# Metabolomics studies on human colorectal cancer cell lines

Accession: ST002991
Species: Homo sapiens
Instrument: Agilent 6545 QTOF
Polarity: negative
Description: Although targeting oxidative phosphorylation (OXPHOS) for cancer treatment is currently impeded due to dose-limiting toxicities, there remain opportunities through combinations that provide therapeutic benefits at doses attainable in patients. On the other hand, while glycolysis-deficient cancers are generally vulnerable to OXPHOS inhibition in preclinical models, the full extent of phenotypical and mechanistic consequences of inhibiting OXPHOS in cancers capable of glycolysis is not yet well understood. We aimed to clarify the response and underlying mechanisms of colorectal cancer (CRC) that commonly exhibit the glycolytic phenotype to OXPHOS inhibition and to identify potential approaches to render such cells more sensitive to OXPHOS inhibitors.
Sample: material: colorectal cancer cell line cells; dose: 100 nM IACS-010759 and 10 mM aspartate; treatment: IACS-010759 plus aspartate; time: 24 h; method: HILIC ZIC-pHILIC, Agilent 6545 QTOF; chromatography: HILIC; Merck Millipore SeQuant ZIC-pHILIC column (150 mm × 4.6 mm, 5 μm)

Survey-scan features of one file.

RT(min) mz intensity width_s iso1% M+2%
30.30 131.006 7.7e3 5 - -
30.30 295.003 7.7e3 5 - -
30.30 430.974 7.7e3 7 - -
30.30 245.003 6.9e3 5 - -
30.30 223.189 6.6e3 4 - -
30.30 115.934 6.5e3 18 - -
30.30 194.922 6.4e3 5 - -
30.30 195.005 5.9e3 5 - -
30.30 93.035 5.9e3 4 - -
30.30 116.930 4.7e3 5 - -
30.30 480.970 4.2e3 14 - -
30.30 132.938 4.1e3 20 - -
30.30 128.035 3.5e3 24 - -
30.30 322.977 3.5e3 5 - -
30.30 372.974 3.4e3 3 - -
30.30 92.996 3.1e3 3 - -
30.30 264.161 2.9e3 11 - -
30.30 242.981 2.6e3 35 - -
30.30 616.064 2.6e3 37 - -
30.30 228.991 2.6e3 3 - -
30.30 178.994 2.1e3 3 - -
30.30 240.997 2.0e3 11 - -
30.31 380.977 1.0e4 49 - -
30.31 638.954 1.0e4 4 - -
30.31 538.984 9.7e3 5 - -
30.31 170.997 6.4e3 5 - -
30.31 172.990 6.4e3 7 - -
30.31 688.951 6.1e3 5 - -
30.31 380.999 5.1e3 24 - -
30.31 267.180 4.2e3 5 - -
30.31 272.883 3.5e3 5 - -
30.31 199.006 3.0e3 4 - -
30.31 268.160 2.7e3 3 - -
30.31 422.971 2.6e3 3 - -
30.31 332.925 2.4e3 18 - -
30.31 257.942 2.3e3 7 - -
30.31 788.943 2.0e3 3 - -
30.32 418.077 1.0e4 114 - -
30.32 339.903 9.9e3 76 - -
30.32 1170.976 9.9e3 134 - -
30.32 331.001 9.7e3 13 - -
30.32 527.045 8.7e3 7 - -
30.32 339.222 7.7e3 14 - -
30.32 100.934 6.5e3 19 - -
30.32 817.146 6.0e3 61 63 -
30.32 86.011 5.8e3 84 - -
30.32 283.283 5.6e3 86 - -
30.32 135.970 5.4e3 20 - -
30.32 332.903 5.0e3 14 - -
30.32 233.020 4.9e3 17 - -
30.32 364.893 4.8e3 17 - -
30.32 329.093 4.8e3 112 - -
30.32 291.161 4.4e3 9 - -
30.32 99.926 4.4e3 9 - -
30.32 708.096 4.0e3 51 76 -
30.32 717.601 3.3e3 18 - -
30.32 96.960 3.0e3 7 - -
30.32 233.039 2.7e3 39 - -
30.32 173.007 2.7e3 5 - -
30.32 376.030 2.7e3 24 - -
30.32 381.066 2.5e3 4 - -
30.32 260.919 2.3e3 10 - -
30.32 79.970 2.2e3 3 - -
30.32 178.911 2.2e3 5 - -
30.32 362.896 2.1e3 12 - -
30.32 508.063 2.0e3 33 - -
30.32 207.012 2.0e3 9 - -
30.33 135.945 9.7e3 8 - -
30.33 95.981 9.0e3 8 - -
30.33 380.905 9.0e3 12 - -
30.33 335.902 7.4e3 7 - -
30.33 416.089 7.1e3 66 - -
30.33 439.876 7.0e3 9 - -
30.33 485.134 7.0e3 8 36 -
30.33 499.150 6.8e3 8 - -
30.33 297.173 6.7e3 9 - -
30.33 96.979 6.4e3 10 - -
30.33 128.022 6.0e3 22 - -
30.33 518.851 5.3e3 8 40 33
30.33 544.848 5.2e3 11 52 37
30.33 338.901 4.9e3 7 - -
30.33 396.889 4.4e3 6 - -
30.33 513.165 4.4e3 8 34 -
30.33 622.823 4.0e3 7 50 -
30.33 257.925 3.9e3 13 - -
30.33 335.922 3.8e3 4 - -
30.33 292.893 3.7e3 5 - -
30.33 726.107 3.7e3 24 - -
30.33 648.025 3.7e3 18 53 -
30.33 137.940 3.5e3 9 - -
30.33 437.090 3.4e3 26 - -
30.33 517.852 3.4e3 5 - -
30.33 1007.002 3.3e3 80 - -
30.33 594.989 3.2e3 5 - -
30.33 276.045 3.1e3 7 - -
30.33 474.844 3.0e3 4 - -
30.33 162.956 2.8e3 11 - -
30.33 318.888 2.8e3 7 - -
30.33 617.102 2.8e3 14 - -
30.33 398.064 2.8e3 8 - -
30.33 621.826 2.5e3 7 - -
30.33 530.965 2.3e3 14 - -
30.33 241.965 2.2e3 14 - -
30.33 808.142 2.2e3 9 80 -
30.33 472.117 2.2e3 8 - -
30.33 692.828 2.2e3 20 - -
30.33 137.955 2.0e3 7 - -
30.35 396.866 8.8e3 7 35 -
30.35 484.880 7.9e3 13 32 25
30.35 440.896 7.1e3 8 - -
30.35 594.963 6.2e3 102 - -
30.35 164.051 5.8e3 20 - -
30.35 255.252 5.8e3 65 - -
30.35 652.088 5.4e3 24 49 -
30.35 397.084 5.1e3 17 - -
30.35 232.925 4.9e3 7 - -
30.35 154.947 4.8e3 9 - -
30.35 380.927 4.6e3 12 - -
30.35 604.013 4.4e3 7 - -
30.35 500.839 4.1e3 7 52 -
30.35 608.107 3.8e3 16 36 -
30.35 234.956 3.4e3 22 - -
30.35 411.088 3.3e3 7 - -
30.35 666.830 3.3e3 12 55 -
30.35 189.034 3.2e3 4 - -
30.35 617.166 2.9e3 49 - -
30.35 78.968 2.8e3 11 - -
30.35 326.051 2.8e3 108 - -
30.35 259.922 2.7e3 19 - -
30.35 154.962 2.7e3 7 - -
30.35 471.116 2.5e3 5 - -
30.35 310.905 2.4e3 3 - -
30.35 342.047 2.4e3 6 - -
30.35 395.869 2.4e3 4 - -
30.35 109.942 2.2e3 8 - -
30.35 707.597 2.2e3 11 - -
30.35 836.156 2.1e3 16 - -
30.35 451.102 2.1e3 14 - -
30.35 578.820 2.1e3 3 - -
30.35 606.856 2.0e3 11 - -
30.35 647.824 2.0e3 11 - -
30.36 146.025 9.7e3 116 - -
30.36 1047.906 6.1e3 23 26 -
30.36 326.031 5.2e3 93 - -
30.36 373.083 4.9e3 73 - -
30.36 95.993 4.5e3 9 - -
30.36 588.854 4.4e3 15 45 -
30.36 853.168 3.6e3 15 56 -
30.36 235.007 3.5e3 85 - -
30.36 183.012 3.5e3 8 - -
30.36 391.094 3.4e3 52 - -
30.36 251.049 3.2e3 9 - -
30.36 284.267 3.1e3 22 - -
30.36 510.876 3.0e3 43 - -
30.36 379.932 3.0e3 24 - -
30.36 232.943 2.6e3 5 - -
30.36 517.065 2.5e3 24 - -
30.36 355.077 2.4e3 41 - -
30.36 406.925 2.4e3 16 - -
30.36 343.057 2.3e3 13 - -
30.36 648.820 2.3e3 11 66 -
30.36 630.015 2.2e3 9 - -
30.37 251.031 5.4e3 14 - -
30.37 483.882 4.4e3 17 - -
30.37 342.025 4.2e3 62 - -
30.37 77.970 3.9e3 9 - -
30.37 268.029 3.2e3 126 - -
30.37 381.906 2.9e3 20 - -
30.37 329.114 2.8e3 75 - -
30.37 500.151 2.7e3 6 - -
30.37 599.098 2.4e3 43 69 -
30.37 561.865 2.3e3 13 - -
30.37 66.010 2.3e3 34 - -
30.37 372.099 2.1e3 7 - -
30.38 717.105 4.8e3 13 - -
30.38 634.075 4.5e3 109 46 -
30.38 835.155 4.2e3 43 - -
30.38 379.908 4.0e3 12 - -
30.38 451.078 3.9e3 133 - -
30.38 543.850 3.8e3 9 - -
30.38 716.606 3.3e3 14 - -
30.38 671.096 2.5e3 17 - -
30.38 224.020 2.2e3 41 - -
30.38 608.607 2.2e3 5 62 -
30.38 1171.979 2.1e3 115 - -
30.39 190.031 6.3e3 135 - -
30.39 250.979 3.4e3 12 - -
30.39 197.958 3.0e3 10 - -
30.39 587.855 3.0e3 19 - -
30.39 256.236 2.8e3 52 - -
30.39 347.125 2.6e3 29 - -
30.39 483.907 2.2e3 14 - -
30.39 816.157 2.0e3 5 - -
30.39 563.860 2.0e3 8 - -
30.40 265.148 3.6e3 7 - -
30.40 419.081 2.5e3 93 - -
30.40 604.140 2.3e3 7 - -
30.40 355.080 2.0e3 6 - -
30.41 604.114 4.8e3 72 - -
30.41 339.925 4.6e3 80 - -
30.41 605.110 2.8e3 66 - -
30.41 665.833 2.1e3 14 - -
30.42 418.099 5.5e3 17 - -
30.44 247.455 5.3e3 9 - -
30.44 146.040 4.6e3 128 - -
30.44 634.103 2.3e3 9 - -
30.45 247.460 5.1e3 6 - -
30.47 405.906 2.0e3 18 - -
30.49 981.013 3.8e3 47 - -
30.54 346.935 2.6e3 13 - -
30.54 717.099 2.0e3 7 - -
30.55 301.932 2.1e3 24 - -
30.56 373.086 3.6e3 5 - -
30.57 245.917 2.3e3 5 - -
30.58 353.102 4.1e3 20 - -
30.60 416.112 2.9e3 16 - -
30.63 603.986 3.6e3 7 - -
30.63 138.020 2.6e3 34 - -
30.63 451.102 2.2e3 13 - -
30.65 247.456 4.3e3 7 - -
30.65 250.975 3.3e3 18 - -
30.66 163.988 5.9e3 32 - -
30.66 141.924 2.7e3 35 - -
30.66 433.092 2.0e3 14 - -
30.67 794.951 4.5e3 87 - -
30.67 544.996 3.4e3 6 - -
30.72 164.999 5.5e3 26 - -
30.74 339.223 2.9e3 9 - -
30.74 508.063 2.1e3 24 - -
30.75 245.918 2.6e3 51 - -
30.75 717.105 2.1e3 25 - -
30.79 416.112 3.3e3 5 - -
30.79 195.005 2.5e3 36 - -
30.79 188.037 2.1e3 6 - -
30.80 357.931 2.2e3 43 - -
30.80 379.928 2.0e3 5 - -
30.81 247.450 4.0e3 5 - -
30.81 444.997 3.7e3 5 - -
30.81 594.992 2.6e3 12 - -
30.84 433.068 3.9e3 81 - -
30.85 433.093 2.0e3 11 - -
30.86 560.900 4.1e3 5 - -
30.86 245.004 2.5e3 20 - -
30.86 109.935 2.3e3 26 - -
30.88 603.961 6.2e3 97 - -
30.88 694.957 3.8e3 135 - -
30.88 599.102 2.6e3 14 - -
30.89 844.947 2.9e3 53 - -
30.90 434.124 3.9e3 5 - -
30.90 189.031 2.8e3 37 - -
30.90 344.063 2.6e3 11 - -
30.91 644.960 4.2e3 131 - -
30.92 326.032 4.0e3 28 - -
30.92 416.112 3.4e3 9 - -
30.92 494.994 3.0e3 7 - -
30.92 345.000 2.7e3 27 - -
30.92 250.995 2.3e3 4 - -
30.92 693.972 2.1e3 40 - -
30.94 938.005 3.4e3 133 - -
30.94 799.135 3.3e3 46 - -
30.94 581.959 2.5e3 89 - -
30.95 418.100 5.1e3 7 - -
30.95 164.003 3.2e3 34 - -
30.97 283.283 3.9e3 4 - -
30.97 616.066 3.4e3 41 - -
30.97 391.099 2.1e3 4 - -
30.98 250.978 3.0e3 5 - -
30.98 807.991 2.9e3 133 - -
30.98 239.159 2.2e3 33 - -
30.99 262.989 3.0e3 66 - -
30.99 331.001 2.8e3 19 - -
31.00 373.083 4.6e3 5 - -
31.01 164.984 1.0e4 35 - -
31.01 87.007 3.8e3 26 - -
31.01 828.990 3.1e3 121 - -
31.01 339.223 2.5e3 5 - -
31.01 166.070 2.2e3 82 - -
31.10 248.971 8.5e3 4 - -
31.56 248.970 5.3e3 5 - -
31.56 248.990 2.7e3 4 - -
32.45 417.096 3.1e3 6 - -
32.46 94.981 2.8e3 7 - -
32.46 252.034 2.3e3 16 - -
32.47 234.023 2.7e3 18 - -
32.52 252.015 6.4e3 12 - -
32.52 190.014 4.5e3 5 - -
32.52 1169.974 2.5e3 3 - -
32.52 436.085 2.1e3 7 - -
32.54 805.985 8.2e3 3 - -
32.54 234.022 6.5e3 3 - -
32.54 119.036 5.6e3 5 - -
32.54 435.104 4.5e3 4 - -
32.54 146.025 3.7e3 4 - -
32.54 119.050 2.5e3 16 - -
